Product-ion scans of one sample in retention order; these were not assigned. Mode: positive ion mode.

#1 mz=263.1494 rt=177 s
M/Z height
120.0855 100
116.0755 22
177.0593 13
103.0597 13
145.0338 11
121.0889 8
110.0759 7
70.0712 5
170.0638 5
104.0577 4
91.0595 4
117.0379 3
72.0866 3
130.0704 3
84.0853 3
149.0626 3
86.1015 3
130.0894 2
142.0705 2
221.0602 2
188.0746 2

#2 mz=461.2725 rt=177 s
M/Z height
173.1325 100
197.1329 58
86.1020 58
187.1475 54
247.1321 53
201.1276 48
148.0651 45
215.1423 35
183.1167 20
242.1532 19
131.1235 18
72.0867 17
187.1120 16
142.1268 13
159.0963 12
229.1570 12
70.0714 11
129.1083 11
296.1994 11
101.0757 10
162.0609 10
174.1348 10

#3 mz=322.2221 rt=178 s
M/Z height
151.1272 100
278.2259 99
235.1847 46
278.1358 44
280.2055 39
110.0760 37
276.2114 31
86.1022 30
156.0812 30
303.1309 22
280.1700 18
260.1240 17
279.2284 15
120.0850 14
234.1994 13
232.0832 12
277.1321 12
129.1070 11
104.0583 10
236.1865 10
84.0864 9
320.1996 9

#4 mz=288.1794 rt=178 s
M/Z height
143.1228 100
86.1019 69
120.0853 61
116.0749 35
72.0870 17
255.1479 16
70.0715 16
127.0914 15
175.1239 14
129.1070 13
110.0759 10
158.0972 9
144.1251 7
140.0860 6
121.0889 6
155.0856 6
130.0934 6
147.1173 6
84.0864 6
215.1163 5
152.0855 5
171.1178 4

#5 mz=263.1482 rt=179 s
M/Z height
120.0855 100
116.0754 21
103.0593 12
121.0886 6
72.0868 6
70.0710 5
110.0763 3
91.0596 3
166.0904 2

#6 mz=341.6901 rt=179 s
M/Z height
110.0761 100
86.1018 24
324.1337 15
306.1214 14
221.1076 10
200.1426 9
253.0963 9
249.1013 8
252.1121 8
156.0807 8
162.0593 8
116.0754 8
155.1229 7
267.1128 7
141.1063 6
207.0917 6
111.0791 6
183.1171 5
159.0826 5
288.1136 4
270.1223 4
102.0590 4

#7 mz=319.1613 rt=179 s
M/Z height
277.1331 100
259.1224 37
302.1280 32
173.1325 29
231.0795 27
86.1020 21
284.1178 16
278.1352 12
159.1169 10
110.0760 8
132.0489 8
233.1431 7
150.0598 6
128.1118 6
303.1282 5
136.0798 4
70.0712 4
151.1263 4
140.0873 4
156.0811 4
260.1262 4
232.0831 4

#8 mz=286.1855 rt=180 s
M/Z height
143.1223 100
86.1018 95
116.0753 77
129.1066 35
120.0857 29
70.0719 19
72.0867 16
84.0869 10
110.0760 9
175.1236 7
144.1253 7
214.1015 6
130.0911 5
117.0770 5
132.1054 4
147.1169 4
127.0922 4
171.1176 4
158.0973 3
255.1489 3
130.0702 3
87.1050 3

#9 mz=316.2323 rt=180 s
M/Z height
277.1329 100
173.1324 98
86.1017 81
159.1173 50
259.1231 47
72.0873 43
302.1286 42
116.0752 36
110.0758 33
231.0794 32
239.1533 22
70.0717 17
128.1118 17
284.1177 16
130.0910 16
171.1524 16
120.0864 15
136.0801 15
129.1077 13
84.0863 12
132.0484 12
233.1414 11

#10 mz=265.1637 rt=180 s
M/Z height
120.0853 100
116.0754 19
72.0872 12
103.0591 11
121.0883 9
70.0711 5
166.0904 5
110.0762 3

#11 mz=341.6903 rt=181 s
M/Z height
110.0760 100
86.1018 40
162.0595 29
155.1234 16
200.1422 15
116.0756 14
141.1067 13
324.1342 12
267.1097 10
221.1088 10
156.0799 9
207.0910 9
129.1061 8
306.1245 7
136.0796 7
183.1184 7
201.1294 7
253.0980 7
249.1019 6
84.0874 6
130.0915 6
252.1132 6

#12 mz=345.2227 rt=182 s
M/Z height
186.1279 100
141.1066 93
169.1012 48
86.1021 47
127.0909 42
201.1278 35
200.1430 30
152.0748 27
155.1224 25
72.0870 24
132.1064 18
110.0767 16
156.1062 16
183.1171 15
87.0607 15
98.0294 14
130.0907 14
116.0751 13
330.1220 12
311.1638 11
84.0864 11
187.1316 10

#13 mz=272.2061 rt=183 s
M/Z height
86.1017 100
147.1173 63
110.0765 56
130.0910 55
84.0862 49
129.1070 42
218.1529 31
72.0869 21
185.1681 20
175.1244 12
120.0842 11
116.0749 11
84.0486 11
130.0706 10
132.0492 10
146.1218 9
100.0811 9
83.0658 8
200.1441 8
213.1655 7
70.0690 7
270.1390 7

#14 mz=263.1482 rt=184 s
M/Z height
120.0854 100
116.0752 22
103.0593 11
70.0713 6
121.0886 6
93.0748 2

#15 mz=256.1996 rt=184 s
M/Z height
238.1839 100
220.1727 65
239.1867 11
221.1764 7
225.0583 6
96.0856 6
108.0859 6
198.1528 4
122.1015 4
94.0714 3
192.1778 3
218.1592 3
109.0930 3
81.0753 3
124.1168 3
120.0859 3
110.1009 3
180.1422 2
110.0763 2
199.0800 2

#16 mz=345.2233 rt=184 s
M/Z height
141.1065 100
86.1018 84
186.1281 83
127.0914 67
330.1225 65
169.1015 60
72.0866 47
187.1124 46
132.0485 42
201.1290 39
244.1116 35
152.0741 34
116.0753 31
155.1212 31
140.0762 29
200.1431 25
110.0760 23
175.1228 23
158.0973 22
203.1059 22
183.1163 21
129.1070 20

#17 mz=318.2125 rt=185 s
M/Z height
159.1176 100
102.0964 57
86.1022 56
173.1324 55
72.0870 17
114.0962 16
123.1217 14
110.0760 13
120.0853 12
239.1535 12
84.0861 12
128.1116 11
143.1220 9
116.0755 9
129.1073 8
316.2122 8
170.0635 7
174.1344 7
147.1175 6
136.0827 6
70.0701 6
160.1195 5

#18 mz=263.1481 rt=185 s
M/Z height
120.0854 100
116.0754 22
103.0592 11
121.0890 7
70.0713 6
84.0863 2

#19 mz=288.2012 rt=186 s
M/Z height
129.1068 100
72.0868 34
86.1019 29
143.1221 18
116.0752 11
170.0989 10
132.1055 9
216.1061 5
120.0845 4
157.1025 4
110.0758 4
130.1078 4
130.1268 4
156.0844 3
168.0847 3
70.0710 3
180.0844 2
84.0863 2
159.0954 2

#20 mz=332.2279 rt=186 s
M/Z height
173.1327 100
132.0487 73
244.1114 37
330.1217 35
128.1115 21
187.1483 21
105.0626 19
86.1012 18
129.1067 18
120.0849 16
101.0760 14
110.0762 14
188.0754 14
146.0644 11
133.0533 10
157.1373 10
72.0864 9
84.0866 9
70.0708 9
313.0972 8
216.1165 8
116.0746 7

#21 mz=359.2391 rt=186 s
M/Z height
228.1377 100
86.1016 96
183.1166 76
229.1225 63
131.1221 35
84.0500 28
118.0907 27
208.1009 23
110.0761 18
197.1306 16
242.1526 16
166.0911 16
120.0845 14
225.1270 13
101.0755 13
182.1327 13
246.1499 13
169.1370 10
156.0840 10
116.0759 10
84.0865 10
72.0874 10

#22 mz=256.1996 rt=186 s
M/Z height
238.1835 100
220.1726 78
110.0754 10
120.0866 10
239.1899 10
108.0864 7
221.1761 7
225.0586 6
96.0872 6
122.1005 5
84.0863 5
79.0577 4
199.0791 4
124.1156 4
93.0757 3
192.1776 3
236.1659 3
94.0696 3
198.1516 3
70.0682 3
156.0784 3
170.1226 3

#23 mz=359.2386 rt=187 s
M/Z height
86.1021 100
228.1377 83
183.1160 46
229.1223 36
84.0499 29
110.0761 28
131.1223 24
147.1172 21
129.1066 18
116.0754 18
84.0864 17
118.0900 16
120.0849 16
72.0873 15
130.0900 14
197.1340 13
201.1275 13
70.0703 12
182.1317 12
156.0807 11
169.1376 11
242.1536 11

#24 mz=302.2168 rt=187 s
M/Z height
86.1015 100
157.1381 51
143.1215 48
72.0867 45
110.0757 41
132.1057 39
120.0857 38
159.0950 19
188.0761 17
195.0944 16
84.0854 16
156.0816 15
203.1435 14
175.1214 14
130.0890 13
130.0691 12
253.0953 11
70.0727 10
285.1261 10
171.1154 9
144.1058 8
147.1163 8

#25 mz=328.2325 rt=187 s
M/Z height
215.1422 100
86.1018 50
229.1581 36
70.0715 36
116.0749 33
120.0854 29
110.0762 28
183.1529 22
185.1687 19
132.0498 15
72.0875 14
84.0860 11
156.0826 8
136.0811 8
216.1458 7
130.0913 7
187.1493 7
173.1328 6
169.1385 6
244.1103 6
165.0580 5
147.1174 5

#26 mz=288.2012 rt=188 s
M/Z height
170.1002 100
129.1068 81
132.1062 80
143.1219 74
86.1014 71
72.0865 54
216.1055 36
180.0846 34
168.0842 29
156.0840 28
116.0745 27
189.1274 27
110.0761 27
84.0873 17
171.1046 17
120.0857 16
226.0888 16
70.0705 14
130.0918 12
146.0650 12
144.0861 11
136.0784 10

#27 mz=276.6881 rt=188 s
M/Z height
110.0761 100
86.1014 43
213.1029 25
120.0857 24
84.0870 18
159.0960 17
70.0708 11
175.1228 10
129.1058 9
166.0646 8
111.0791 7
177.0580 7
145.0318 7
105.0752 6
146.1220 5
130.0916 5
116.0746 5
147.1189 5
156.0830 5
103.0610 4
170.0642 4
93.0507 4

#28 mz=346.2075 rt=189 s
M/Z height
187.1118 100
201.1273 86
86.1021 55
72.0869 39
142.0906 36
141.1065 33
132.1068 33
247.1336 22
169.1016 19
110.0763 17
156.1059 15
127.0920 15
166.0906 14
212.0968 13
229.1227 13
84.0857 13
183.1185 12
147.1161 12
185.1696 11
155.1226 10
215.1073 10
120.0847 10

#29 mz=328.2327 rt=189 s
M/Z height
229.1585 100
215.1423 72
70.0711 67
86.1019 63
110.0760 44
116.0751 41
183.1529 29
120.0852 28
156.0839 23
185.1694 22
84.0870 22
72.0873 19
136.0791 16
130.0920 15
173.1329 14
169.1379 13
132.0491 13
129.1072 12
147.1168 12
175.1232 11
187.1454 11
230.1624 11

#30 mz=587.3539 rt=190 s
M/Z height
316.1898 100
197.1326 77
169.1370 74
185.0957 40
403.2207 32
185.1325 31
284.1638 26
157.1012 21
317.1918 19
157.1376 17
86.1018 17
272.1628 16
219.1379 14
298.1796 13
385.2121 11
468.2865 11
201.1267 11
70.0710 11
170.1420 9
215.1421 9
266.1537 9
198.1349 8

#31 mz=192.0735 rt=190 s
M/Z height
146.0644 100
128.0539 51
132.0490 13
118.0695 7
147.0676 6
129.0540 5
91.0592 2

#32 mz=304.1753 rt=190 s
M/Z height
188.0746 100
159.0957 56
146.0646 45
144.0854 27
132.0850 25
72.0869 17
170.0641 13
189.0776 12
205.1007 11
132.1054 9
130.0696 9
143.1218 9
110.0759 7
86.1016 7
147.0667 6
160.0997 5
142.0695 5
156.0817 5
120.0856 4
266.0367 4
203.1424 3
157.1374 3

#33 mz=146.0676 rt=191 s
M/Z height
128.0540 100
146.0646 41
129.0503 28
91.0595 17
117.0618 10
105.0500 8
118.0694 5
130.0457 4
101.0433 4
95.0539 3
103.0580 2

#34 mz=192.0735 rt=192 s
M/Z height
146.0643 100
128.0539 50
132.0488 19
147.0675 7
118.0697 6
129.0540 5
91.0594 2
104.0543 2

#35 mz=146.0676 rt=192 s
M/Z height
128.0539 100
146.0641 37
129.0507 30
91.0593 16
117.0617 8
105.0498 7
118.0696 5
130.0467 5
101.0431 4
77.0445 3
119.0545 3
75.0297 3
103.0597 2
95.0543 2

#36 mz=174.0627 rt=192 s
M/Z height
128.0538 100
146.0644 69
132.0487 34
129.0515 14
118.0699 9
104.0546 8
91.0591 8
117.0618 5
147.0670 4
105.0503 3

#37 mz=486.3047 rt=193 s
M/Z height
215.1424 100
185.1320 23
302.1736 19
157.1014 16
185.0957 16
157.1377 15
86.1020 13
216.1457 12
70.0709 6
272.1631 5
146.0649 4
284.1634 4
303.1777 4
169.1376 4
254.1528 3
214.0514 3
167.0866 3
120.0855 2
110.0754 2
213.1266 2
186.0966 2
197.1325 2

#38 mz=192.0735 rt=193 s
M/Z height
146.0643 100
128.0540 51
132.0489 19
147.0678 7
118.0697 6
129.0545 5
91.0595 2
104.0546 2

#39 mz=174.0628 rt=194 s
M/Z height
128.0541 100
146.0645 67
132.0492 34
129.0510 15
104.0545 11
118.0701 8
91.0590 8
147.0663 5
105.0502 5
117.0606 3
103.0588 2

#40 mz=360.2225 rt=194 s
M/Z height
120.0856 100
86.1016 55
221.1324 42
132.1064 36
72.0871 36
201.1277 36
197.1322 34
243.1369 29
158.0989 24
176.1115 23
116.0745 22
215.1172 18
102.0602 17
175.1224 17
70.0713 16
229.1212 14
143.1222 14
84.0493 14
177.1079 11
205.1006 11
129.1075 10
173.0964 9

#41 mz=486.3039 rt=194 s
M/Z height
215.1425 100
86.1019 39
146.0649 21
157.1013 19
157.1379 18
185.0957 17
185.1325 17
302.1736 17
120.0859 15
129.1078 12
216.1465 12
70.0713 12
201.1262 11
147.1166 11
110.0765 11
136.0802 10
187.1128 9
199.1832 9
295.0834 9
227.1804 9
243.1382 8
143.1225 8

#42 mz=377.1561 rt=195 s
M/Z height
243.0912 100
172.0909 14
244.0943 12
216.0806 11
120.0851 11
200.0861 7
359.1391 6
129.1061 5
86.1019 4
173.0950 3
159.0948 3
84.0861 3
110.0761 3
70.0712 3
146.0637 3
198.0709 3
136.0803 3
185.0940 2
217.0829 2
190.1022 2
130.0907 2
147.1179 2

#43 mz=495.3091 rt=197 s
M/Z height
466.2716 100
478.2722 41
155.1222 36
421.2144 35
467.2752 32
452.2566 31
225.0945 24
112.1166 22
350.1774 17
129.1432 16
479.2753 14
100.0805 13
253.0890 11
453.2604 10
422.2184 10
229.2051 9
271.1001 9
213.0950 9
84.0865 7
324.1616 7
169.1371 6
368.1890 6

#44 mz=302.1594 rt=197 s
M/Z height
159.0958 100
132.0850 38
170.0639 14
130.0696 13
160.0988 9
144.0853 9
114.0600 8
142.0696 7
116.0754 7
125.0753 4
70.0713 4
285.1252 4
172.0789 3
171.0762 3
133.0884 2
86.1013 2
120.0852 2
110.0768 2
117.0618 2

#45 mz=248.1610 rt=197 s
M/Z height
225.0943 100
155.1223 58
112.1170 22
226.0979 15
210.0710 14
107.0541 13
84.0864 12
113.0757 12
131.0544 12
91.0595 9
120.0615 9
119.0532 9
182.0764 8
103.0598 7
207.0845 7
179.0891 6
156.1254 5
229.2063 5
104.0661 5
197.0994 5
211.0766 5
129.1429 4

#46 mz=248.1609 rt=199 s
M/Z height
225.0945 100
155.1223 60
112.1168 21
210.0709 15
226.0980 14
84.0863 12
107.0537 11
113.0754 11
131.0541 11
91.0596 10
120.0617 9
119.0538 8
179.0897 7
103.0589 7
182.0760 6
207.0837 6
197.0998 6
104.0667 6
211.0770 6
129.1432 5
163.0435 4
156.1256 4

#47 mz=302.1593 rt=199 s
M/Z height
159.0960 100
132.0851 35
170.0641 14
130.0689 11
160.0983 10
144.0848 9
116.0753 8
143.1229 8
114.0600 7
142.0700 7
120.0854 6
86.1019 6
285.1258 4
125.0752 3
110.0763 3
171.0767 3
133.0878 2
117.0616 2
115.0583 2

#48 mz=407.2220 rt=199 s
M/Z height
136.0803 100
120.0855 75
247.1113 44
147.1172 39
130.0910 37
246.1262 33
129.1064 30
294.1836 28
84.0863 22
201.1275 21
86.1019 19
274.1202 18
84.0496 17
110.0760 16
102.0597 15
202.0892 15
403.1651 14
180.0815 10
173.1323 10
137.0836 9
183.1181 9
248.1138 8

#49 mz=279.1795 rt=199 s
M/Z height
86.1020 100
120.0854 66
166.0911 11
69.0762 8
121.0890 5
87.1046 5
103.0588 4
167.1115 3
131.0535 3
146.0653 2
167.0911 2
191.0728 2

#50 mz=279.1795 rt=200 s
M/Z height
86.1020 100
120.0854 58
166.0905 11
69.0762 10
87.1049 6
121.0884 5
103.0593 4
191.0741 4
110.0766 3
131.0549 2
167.1103 2
149.0656 2

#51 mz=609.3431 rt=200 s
M/Z height
214.1593 100
197.1325 56
242.1532 45
196.1487 40
86.1017 33
560.3152 30
600.3277 29
224.1431 26
600.8254 21
175.1229 21
215.1616 15
355.2365 14
215.1441 13
561.3237 12
116.0749 10
489.2795 10
169.1365 9
129.0696 9
439.2578 9
274.1068 9
601.3242 9
199.1503 9

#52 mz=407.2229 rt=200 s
M/Z height
86.1020 100
136.0797 83
120.0856 67
199.1843 37
129.1062 34
147.1176 34
130.0907 32
110.0765 29
247.1132 29
201.1279 21
294.1837 19
246.1263 17
84.0503 16
159.0967 15
173.1334 14
102.0605 13
183.1168 13
202.0909 13
84.0866 12
137.0830 11
274.1234 11
295.1688 10

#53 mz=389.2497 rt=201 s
M/Z height
173.1326 100
86.1019 51
201.1279 19
189.1279 19
229.1586 15
120.0851 12
136.0796 10
129.1065 9
70.0710 9
174.1356 9
159.0954 7
110.0763 7
116.0746 7
187.0898 7
319.1396 6
84.0865 5
128.1119 4
143.1237 4
157.1393 4
246.1278 4
233.1346 4
199.1853 4

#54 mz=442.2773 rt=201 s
M/Z height
200.1427 100
229.1580 46
86.1021 43
228.1388 29
215.1425 26
186.1283 25
116.0761 21
120.0851 20
155.1222 19
70.0718 19
110.0760 18
141.1058 16
200.1075 15
183.1176 13
127.0913 13
201.1462 12
136.0796 12
214.1231 12
169.1001 10
72.0868 9
156.0808 9
201.1267 8

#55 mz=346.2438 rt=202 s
M/Z height
187.1483 100
86.1020 33
142.1275 20
101.0759 13
143.1230 10
188.1516 8
74.0660 6
169.1387 5
215.1418 3
110.0750 3
120.0847 2
84.0507 2
126.0960 2
87.1055 2

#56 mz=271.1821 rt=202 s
M/Z height
107.0539 100
150.0724 52
155.1224 45
191.0746 40
112.1168 37
165.0954 23
163.0792 22
84.0865 18
135.0479 14
206.1211 11
151.0772 9
121.0698 8
113.0760 8
110.0767 7
129.1437 7
108.0571 6
229.2044 6
120.0853 6
133.0690 5
212.1789 5
148.0551 5
134.0772 4

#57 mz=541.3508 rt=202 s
M/Z height
191.0739 100
377.2567 43
200.1423 23
129.1431 22
265.1576 20
120.0851 18
86.1015 17
112.1170 16
248.1315 16
295.1669 16
244.1332 15
192.0767 14
228.1372 13
201.1273 13
362.2449 12
319.2041 11
136.0804 11
378.2571 11
215.1417 11
155.1218 10
206.1208 10
458.2677 10

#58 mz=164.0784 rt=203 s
M/Z height
162.0599 100
116.0546 51
164.0747 46
122.0652 41
144.0491 32
118.0701 18
146.0635 17
104.0546 16
94.0706 14
89.0441 14
117.0583 13
91.0589 13
119.0538 12
105.0488 10
77.0447 7
134.0621 6
123.0657 5
90.0475 5
103.0597 5
120.0483 5
120.0840 4
136.0791 4

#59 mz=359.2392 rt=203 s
M/Z height
200.1431 100
155.1225 85
86.1017 81
141.1065 67
183.1168 50
166.0909 19
132.1058 16
138.0960 16
188.0745 14
98.0291 12
212.0951 11
120.0859 11
201.1282 11
87.0603 9
187.1115 9
113.1130 8
201.1458 8
156.1256 7
159.0969 7
110.0283 7
325.1795 7
229.1214 6

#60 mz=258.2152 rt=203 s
M/Z height
240.1991 100
222.1896 34
241.2023 12
95.0905 7
223.1915 6
81.0752 6
120.0858 4
110.0761 3
70.0710 3
121.1050 3
84.0861 2
93.0749 2

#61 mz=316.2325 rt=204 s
M/Z height
86.1023 100
157.1381 84
188.0742 15
120.0872 7
87.1053 7
132.1069 7
158.1406 6
110.0763 6
146.0638 5
185.1320 4
175.1231 3
245.1913 3
130.0911 3
84.0858 3
136.0804 3
159.0947 2
156.0825 2
69.0759 2
129.1072 2
130.0701 2
144.0832 2
205.1012 2

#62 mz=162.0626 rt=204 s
M/Z height
162.0589 100
116.0537 41
144.0477 15
89.0434 15
134.0645 5
120.0497 5
117.0573 5
145.0539 3
92.0555 3
95.0545 2
117.0378 2
105.0508 2
94.0708 1
118.0683 1
122.0655 1
91.0581 1

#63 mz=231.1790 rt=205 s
M/Z height
72.0869 100
86.1015 34
132.1074 12
205.0981 6
110.0758 5
73.0896 5
91.0596 4
107.0903 4
107.0529 3
103.0578 3
121.0702 3
159.0985 3
84.0848 3
187.0325 3
70.0689 3

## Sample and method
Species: Mus musculus
Acquired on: impact
Study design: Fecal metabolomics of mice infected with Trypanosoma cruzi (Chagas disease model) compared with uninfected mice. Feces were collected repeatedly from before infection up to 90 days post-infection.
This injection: material: feces; infection phase: pre; time: day 0 post-infection; extract: 50% methanol; treatment: Trypanosoma cruzi infection (CL+Luc); latitude and longitude as deposited: 32.84 N, 117.26 W; method: LC-MS C18 positive ESI, maXis Impact; health: Chagas disease (infected)
MassIVE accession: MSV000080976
